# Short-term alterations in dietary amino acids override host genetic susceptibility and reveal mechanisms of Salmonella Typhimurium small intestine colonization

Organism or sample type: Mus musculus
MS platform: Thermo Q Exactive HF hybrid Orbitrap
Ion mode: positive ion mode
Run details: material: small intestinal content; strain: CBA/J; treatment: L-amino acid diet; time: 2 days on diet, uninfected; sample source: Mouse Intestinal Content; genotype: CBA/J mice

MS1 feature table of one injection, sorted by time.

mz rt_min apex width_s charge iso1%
295.2266 1.26 3.6e5 7 - -
269.0806 1.26 3.2e5 4 - -
402.2483 1.26 3.1e5 7 - -
436.2538 1.27 2.5e6 6 - -
510.2907 1.27 1.0e6 6 1 28
554.1755 1.27 7.7e5 4 1 35
566.3167 1.27 5.1e5 7 - -
552.3011 1.27 3.5e5 6 - -
420.2587 1.27 1.3e6 6 1 20
271.0598 1.27 8.2e5 4 1 17
288.1803 1.27 7.7e5 6 - -
418.2431 1.27 7.2e5 7 - -
508.2750 1.27 6.7e5 7 - -
316.1752 1.27 4.4e5 7 - -
404.2639 1.27 3.7e5 8 - -
548.3061 1.27 3.5e5 7 - -
344.2064 1.27 3.5e5 6 - -
322.1858 1.27 3.3e6 5 1 14
304.1752 1.27 1.1e6 6 - -
350.2170 1.27 9.5e5 6 1 18
492.2799 1.27 9.0e5 7 1 24
248.1491 1.27 6.2e5 4 - -
420.2224 1.27 4.7e5 11 - -
213.1484 1.27 3.4e5 5 - -
584.3274 1.27 3.4e5 6 - -
490.2643 1.27 3.3e5 7 - -
494.2955 1.28 8.7e5 7 1 28
195.1379 1.28 5.5e5 7 - -
302.1960 1.28 5.4e5 7 - -
564.3011 1.28 3.8e5 7 - -
606.3480 1.28 3.3e5 6 - -
99.0442 1.28 1.1e6 7 - -
346.2221 1.28 8.8e5 7 1 17
339.0530 1.28 6.2e5 4 - -
271.1538 1.28 5.5e5 7 - -
179.1066 1.28 4.8e5 10 - -
337.2344 1.28 4.5e5 5 - -
246.1335 1.28 3.5e5 4 - -
536.3061 1.28 3.4e5 9 - -
232.1542 1.28 3.3e5 4 - -
